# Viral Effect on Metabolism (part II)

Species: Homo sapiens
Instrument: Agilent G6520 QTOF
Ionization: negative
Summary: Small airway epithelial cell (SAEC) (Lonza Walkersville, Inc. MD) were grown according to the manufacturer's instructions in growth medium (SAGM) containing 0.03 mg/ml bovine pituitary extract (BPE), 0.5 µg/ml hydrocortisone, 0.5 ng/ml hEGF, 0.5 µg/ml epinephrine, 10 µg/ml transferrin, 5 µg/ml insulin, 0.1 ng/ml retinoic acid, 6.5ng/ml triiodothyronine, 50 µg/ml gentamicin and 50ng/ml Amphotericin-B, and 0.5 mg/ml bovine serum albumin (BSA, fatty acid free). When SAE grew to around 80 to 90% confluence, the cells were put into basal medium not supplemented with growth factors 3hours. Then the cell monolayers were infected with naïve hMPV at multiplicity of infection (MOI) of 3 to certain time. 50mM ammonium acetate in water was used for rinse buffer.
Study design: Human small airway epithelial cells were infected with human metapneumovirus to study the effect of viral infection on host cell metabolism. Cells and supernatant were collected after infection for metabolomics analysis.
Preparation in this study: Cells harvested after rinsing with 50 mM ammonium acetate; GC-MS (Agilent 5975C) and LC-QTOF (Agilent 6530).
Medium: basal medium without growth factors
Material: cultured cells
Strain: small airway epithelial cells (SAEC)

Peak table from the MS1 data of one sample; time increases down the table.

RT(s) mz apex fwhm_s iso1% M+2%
1355 311.903 8.5e2 36 - -
1356 354.854 7.6e2 20 - -
1356 155.060 7.6e2 89 - -
1356 500.840 7.4e2 43 - -
1357 214.912 1.3e3 7 - -
1357 463.293 9.3e2 8 - -
1357 281.247 7.8e2 30 - -
1359 538.326 7.7e2 8 - -
1360 192.071 8.5e2 29 - -
1360 272.933 7.4e2 9 - -
1361 232.177 7.6e2 17 - -
1361 441.867 7.5e2 18 - -
1361 463.286 7.4e2 5 - -
1363 605.997 9.5e2 103 - -
1364 270.881 1.5e3 52 - -
1364 364.888 1.1e3 62 - -
1364 271.027 9.9e2 8 - -
1364 297.026 9.2e2 13 - -
1365 473.278 1.3e3 20 - -
1365 534.808 1.3e3 28 - -
1365 499.272 7.9e2 20 - -
1365 416.958 7.6e2 14 - -
1365 409.277 7.4e2 45 - -
1366 198.954 1.5e3 115 - -
1366 374.852 9.5e2 25 - -
1366 365.240 8.7e2 7 - -
1367 215.036 8.3e2 42 - -
1368 288.914 1.5e3 17 - -
1371 463.293 7.4e2 8 - -
1372 1030.012 1.6e3 172 30 -
1372 450.314 1.0e3 42 - -
1372 473.271 9.8e2 6 - -
1372 272.883 8.8e2 20 - -
1372 196.994 7.9e2 17 - -
1372 116.071 7.5e2 21 - -
1374 175.163 1.2e3 63 - -
1374 254.905 1.2e3 91 - -
1375 253.067 1.1e3 15 - -
1375 241.218 8.0e2 9 - -
1375 365.243 7.7e2 9 - -
1376 442.868 8.2e2 26 - -
1377 591.335 1.2e3 125 - -
1377 583.338 7.8e2 29 - -
1378 253.217 7.7e2 14 - -
1378 339.896 7.4e2 28 - -
1380 209.070 1.3e3 7 - -
1380 227.201 1.1e3 46 - -
1380 94.980 9.0e2 8 - -
1380 270.935 8.4e2 51 - -
1380 347.210 7.8e2 31 - -
1381 198.958 1.6e3 11 - -
1381 205.052 7.5e2 29 - -
1381 271.078 7.5e2 21 - -
1382 196.904 1.1e3 41 - -
1382 272.878 9.6e2 5 - -
1382 216.916 7.9e2 10 - -
1383 171.138 1.1e3 36 - -
1383 460.312 7.6e2 14 - -
1384 1062.019 1.0e3 165 - -
1385 271.026 1.4e3 13 - -
1386 330.996 1.1e3 79 - -
1388 354.856 9.4e2 44 - -
1388 116.998 7.6e2 6 - -
1389 293.894 1.0e3 9 - -
1389 337.234 7.7e2 7 - -
1391 241.215 9.1e2 5 - -
1392 134.971 1.5e3 139 - -
1392 195.033 1.1e3 56 - -
1394 288.909 1.5e3 20 - -
1394 197.036 8.7e2 12 - -
1394 691.978 7.4e2 33 - -
1395 881.025 1.3e3 282 - -
1395 591.334 1.1e3 48 - -
1395 167.023 1.0e3 11 - -
1395 276.926 8.3e2 20 - -
1395 311.901 7.7e2 37 - -
1395 306.077 7.7e2 38 - -
1395 253.217 7.6e2 11 - -
1396 448.986 8.4e2 43 38 -
1396 272.881 8.4e2 11 - -
1397 780.027 1.0e3 378 - -
1397 215.036 7.4e2 32 - -
1398 275.106 1.2e3 43 - -
1398 379.908 8.1e2 108 - -
1398 276.931 8.0e2 16 - -
1398 565.323 7.5e2 26 - -
1399 167.025 9.2e2 15 - -
1399 311.898 7.4e2 11 - -
1400 288.914 1.4e3 11 - -
1400 312.902 1.3e3 38 - -
1400 176.976 1.1e3 11 - -
1400 441.871 8.8e2 51 - -
1400 318.149 7.9e2 31 - -
1400 374.857 7.5e2 17 - -
1401 297.029 1.0e3 42 - -
1401 494.936 7.5e2 60 - -
1402 254.903 1.2e3 5 - -
1402 171.140 9.2e2 8 - -
1402 552.820 8.7e2 13 - -
1403 168.964 1.1e3 53 - -
1404 176.979 7.6e2 12 - -
1406 345.011 8.1e2 8 - -
1406 337.233 7.8e2 22 - -
1407 519.844 8.1e2 10 - -
1408 475.300 8.3e2 64 - -
1409 134.969 1.4e3 19 - -
1409 391.247 8.0e2 26 - -
1410 171.138 1.2e3 35 - -
1411 196.992 1.1e3 23 - -
1411 255.022 8.1e2 14 - -
1412 196.906 1.4e3 24 - -
1412 197.040 8.8e2 8 - -
1413 121.130 1.4e3 13 - -
1413 364.239 8.3e2 8 - -
1414 263.038 1.2e3 33 - -
1414 413.877 7.8e2 15 - -
1415 364.889 8.8e2 47 - -
1415 608.380 7.7e2 56 - -
1416 241.217 1.1e3 66 - -
1416 253.217 1.0e3 24 - -
1416 337.237 9.8e2 26 - -
1416 423.273 9.6e2 18 - -
1416 205.052 9.3e2 26 - -
1416 281.249 9.1e2 12 - -
1416 116.998 9.1e2 19 - -
1416 430.834 9.0e2 37 - -
1416 119.135 8.4e2 118 - -
1417 291.098 7.9e2 18 - -
1419 439.874 1.3e3 221 - -
1419 473.278 1.2e3 62 - -
1419 168.965 9.7e2 15 - -
1419 176.976 9.6e2 16 - -
1421 132.996 1.0e3 113 - -
1421 286.047 9.6e2 54 - -
1422 463.283 7.5e2 10 - -
1423 253.070 1.0e3 26 - -
1423 432.267 9.9e2 16 - -
1423 374.851 8.7e2 21 - -
1423 312.906 8.6e2 6 - -
1423 359.881 7.5e2 24 - -
1424 272.881 9.8e2 20 - -
1425 288.913 1.5e3 32 - -
1425 280.903 8.7e2 44 - -
1425 908.053 8.6e2 231 - -
1425 254.021 7.6e2 23 - -
1427 254.905 1.5e3 67 - -
1427 227.202 9.3e2 39 - -
1428 235.181 8.7e2 15 - -
1429 434.970 1.5e3 234 - -
1429 461.282 7.7e2 7 - -
1430 448.269 8.6e2 63 - -
1430 304.167 7.8e2 4 - -
1431 255.021 9.2e2 9 - -
1432 450.314 9.5e2 37 - -
1432 519.847 8.8e2 96 - -
1434 354.854 1.0e3 31 - -
1434 253.215 9.3e2 22 - -
1435 441.871 1.1e3 101 - -
1435 116.998 9.8e2 19 - -
1435 272.883 9.4e2 42 - -
1435 196.993 8.8e2 22 - -
1436 605.997 9.5e2 66 - -
1436 286.050 8.3e2 22 - -
1437 297.027 9.7e2 53 - -
1437 204.913 9.4e2 39 - -
1437 442.868 9.1e2 48 - -
1437 494.938 8.1e2 27 - -
1437 475.303 8.0e2 11 - -
1438 197.037 9.3e2 15 - -
1439 473.278 1.1e3 41 - -
1439 235.182 7.7e2 31 - -
1440 312.986 1.5e3 89 25 -
1440 365.251 8.7e2 11 - -
1440 325.018 7.6e2 9 - -
1441 205.054 9.3e2 45 - -
1441 167.025 9.2e2 30 - -
1441 168.966 8.3e2 10 - -
1442 432.262 8.7e2 13 - -
1443 196.904 1.3e3 22 - -
1443 271.080 9.1e2 42 - -
1443 337.232 8.5e2 21 - -
1444 339.895 8.9e2 50 - -
1444 304.168 8.2e2 21 - -
1444 364.238 7.4e2 48 - -
1445 253.071 9.9e2 8 - -
1445 171.139 8.8e2 11 - -
1446 457.831 8.4e2 66 - -
1446 389.017 8.3e2 38 - -
1448 418.255 7.5e2 22 - -
1449 413.875 8.6e2 8 - -
1450 535.807 1.1e3 186 - -
1451 609.351 1.2e3 58 - -
1451 415.870 9.0e2 16 - -
1451 364.887 8.9e2 13 - -
1452 461.289 1.1e3 21 - -
1452 457.830 9.6e2 69 - -
1452 286.046 8.0e2 23 - -
1453 432.266 9.5e2 16 - -
1453 517.851 9.3e2 112 - -
1454 599.377 7.8e2 54 - -
1457 276.222 1.1e3 30 - -
1457 202.054 8.7e2 38 - -
1458 195.940 1.1e3 31 - -
1458 171.137 1.0e3 8 - -
1458 176.975 7.9e2 6 - -
1459 391.248 8.8e2 48 - -
1460 435.285 1.2e3 66 - -
1460 536.806 8.9e2 61 - -
1462 271.028 1.5e3 77 26 -
1462 281.247 8.2e2 57 - -
1462 442.866 7.7e2 19 - -
1463 330.996 1.2e3 75 - -
1463 391.253 8.4e2 9 - -
1464 318.887 1.5e3 241 - -
1464 195.033 1.1e3 82 - -
1464 270.934 9.3e2 58 - -
1465 196.904 1.3e3 14 - -
1465 473.283 1.1e3 11 - -
1465 325.025 7.6e2 26 - -
1466 168.964 1.4e3 65 - -
1466 114.926 1.3e3 304 - -
1466 354.855 9.9e2 33 - -
1466 592.329 9.5e2 87 - -
1466 215.036 9.1e2 69 - -
1466 254.950 8.2e2 16 - -
1467 345.012 1.1e3 58 - -
1467 197.035 9.3e2 60 - -
1468 380.903 1.5e3 183 - -
1468 415.875 7.7e2 8 - -
1469 450.312 1.1e3 39 47 -
1469 196.992 9.3e2 8 - -
1469 448.267 8.9e2 24 - -
1469 494.935 8.3e2 7 - -
1470 272.882 1.1e3 26 - -
1470 195.940 8.7e2 5 - -
1470 475.302 7.9e2 29 - -
1471 423.275 1.0e3 61 - -
1471 442.868 8.9e2 128 - -
1471 276.931 8.2e2 7 - -
1472 176.978 1.0e3 29 - -
1472 423.270 9.4e2 6 - -
1473 435.281 9.6e2 7 - -
1473 337.235 9.1e2 29 - -
1473 291.097 7.8e2 7 - -
1473 196.931 7.7e2 9 - -
1473 490.799 7.6e2 62 - -
1473 191.020 7.5e2 33 - -
1474 473.844 1.6e3 201 - -
1475 297.031 8.9e2 19 - -
1475 272.936 8.8e2 15 - -
1475 458.829 8.5e2 149 - -
1476 461.293 1.1e3 14 - -
1477 447.273 1.5e3 158 - -
1477 116.997 1.2e3 18 - -
1477 364.888 1.1e3 42 - -
1477 297.026 8.7e2 23 - -
1478 196.991 8.8e2 9 - -
1478 519.849 8.1e2 14 - -
1478 364.239 7.9e2 42 - -
1479 263.037 1.2e3 96 - -
1479 195.031 9.0e2 8 - -
1479 374.855 8.8e2 68 - -
1479 216.920 8.2e2 18 - -
1481 473.281 1.1e3 38 - -
1481 416.871 8.5e2 137 - -
1481 583.332 8.1e2 13 - -
1482 241.218 8.9e2 19 - -
1482 254.021 8.6e2 24 - -
1482 176.973 8.2e2 12 - -
1482 371.868 7.5e2 67 - -
1483 287.912 8.2e2 45 - -
1484 379.909 7.9e2 24 - -
1484 123.033 7.9e2 26 - -
1484 112.985 7.8e2 31 - -
1485 253.068 1.4e3 28 - -
1485 391.243 8.1e2 28 - -
1486 134.971 1.6e3 100 - -
1486 311.898 8.8e2 15 - -
1486 253.214 8.0e2 16 - -
1486 463.292 7.8e2 20 - -
1487 196.995 1.1e3 7 - -
1487 286.048 9.2e2 69 - -
1488 500.838 1.2e3 177 - -
1488 318.261 1.1e3 111 - -
1488 155.060 1.1e3 128 - -
1488 254.953 1.0e3 22 - -
1488 196.936 8.8e2 9 - -
1488 448.267 8.1e2 26 - -
1489 196.903 1.6e3 12 - -
1489 337.230 7.8e2 11 - -
1489 391.248 7.4e2 10 - -
1490 271.080 9.3e2 18 - -
1490 276.932 7.9e2 27 - -
1490 354.856 7.8e2 19 - -
1490 304.167 7.8e2 28 - -
1491 98.952 1.6e3 231 - -
1491 325.024 8.9e2 44 - -
1491 494.938 7.8e2 12 - -
1492 430.833 1.0e3 80 38 -
1492 205.054 8.9e2 54 - -
1493 423.274 9.5e2 38 - -
1493 417.270 7.4e2 81 - -
1494 171.139 1.2e3 42 - -
1495 198.957 1.2e3 9 - -
1495 195.036 8.1e2 11 - -
1496 253.071 1.3e3 18 - -
1496 356.843 8.0e2 8 - -
1497 297.030 8.8e2 11 - -
1498 473.274 1.1e3 11 - -
1498 276.223 8.0e2 6 - -
1500 271.075 8.3e2 9 - -
1500 216.921 7.6e2 14 - -
1501 196.905 1.4e3 19 - -
1502 195.032 1.1e3 11 - -
1503 605.997 1.0e3 154 - -
1503 374.853 9.4e2 10 - -
1504 476.337 9.9e2 7 - -
1504 176.974 9.7e2 26 - -
1507 254.906 1.3e3 38 - -
1507 276.221 9.6e2 16 - -
1508 271.081 8.4e2 34 - -
1509 167.024 1.1e3 23 - -
1510 132.997 1.0e3 34 - -
1510 297.026 9.1e2 14 - -
1510 270.935 8.8e2 15 - -
1511 271.029 1.5e3 20 - -
1511 449.286 1.1e3 13 - -
1512 475.300 9.6e2 53 - -
1512 520.844 8.7e2 30 - -
1513 450.308 8.4e2 10 - -
1513 418.254 7.5e2 33 - -
1514 476.837 1.3e3 11 - -
1514 1062.019 9.9e2 162 - -
1514 254.020 8.6e2 18 - -
1515 253.070 1.3e3 13 - -
1515 354.854 9.5e2 29 - -
1517 325.020 7.7e2 16 - -
1518 280.903 8.1e2 36 - -
1519 195.034 1.3e3 15 - -
1520 297.029 9.1e2 15 - -
1520 457.827 9.1e2 14 - -
1520 365.246 8.0e2 9 - -
1520 364.236 7.6e2 14 - -
1521 473.275 9.4e2 13 - -
1521 391.248 8.5e2 24 - -
1521 270.929 7.7e2 10 - -
1522 312.901 1.2e3 123 - -
1522 552.817 1.0e3 118 - -
1522 706.993 8.0e2 68 - -
1522 371.868 7.8e2 43 - -
1523 380.903 1.5e3 119 - -
1523 196.904 1.4e3 13 - -
1523 441.871 1.0e3 63 - -
1525 364.889 1.2e3 34 - -
1525 263.039 1.2e3 9 - -
1525 255.026 8.2e2 8 - -
1526 215.038 7.6e2 11 - -
1527 577.819 7.5e2 13 - -
1529 297.025 7.7e2 4 - -
1530 494.939 7.6e2 35 - -
1531 983.990 1.0e3 13 - -
1532 330.994 1.0e3 10 - -
1532 517.850 9.2e2 74 - -
1532 176.977 8.2e2 8 - -
1532 450.320 7.4e2 8 - -
1533 198.955 1.4e3 68 - -
1533 272.882 9.1e2 57 - -
1534 196.908 1.5e3 11 - -
1534 353.856 9.6e2 136 - -
1534 314.883 7.8e2 19 - -
1536 461.294 8.6e2 15 - -
1536 276.222 7.8e2 60 - -
1537 263.038 1.3e3 24 - -
1537 439.878 8.9e2 10 - -
1538 167.025 9.5e2 20 - -
1540 253.070 1.3e3 24 - -
1540 116.997 1.0e3 10 - -
1541 345.013 1.2e3 105 - -
1541 374.855 7.7e2 46 - -
1543 609.356 1.1e3 9 - -
1543 254.955 7.9e2 36 - -
1543 351.093 7.4e2 25 - -
1544 255.023 1.1e3 39 - -
1544 325.022 9.3e2 11 - -
1544 119.136 8.2e2 80 - -
1545 908.053 8.4e2 98 - -
1546 276.931 9.6e2 35 - -
1546 253.217 9.1e2 27 - -
1546 390.963 8.4e2 58 - -
1547 215.037 8.7e2 10 - -
1547 416.870 7.9e2 45 - -
1548 204.914 9.1e2 66 - -
1548 365.244 7.6e2 33 - -
1549 354.855 1.1e3 48 - -
1549 195.032 1.0e3 50 - -
1549 297.025 9.0e2 12 - -
1549 448.269 8.8e2 15 - -
1549 706.995 8.3e2 65 - -
1549 366.887 7.8e2 49 - -
1550 271.076 9.2e2 7 - -
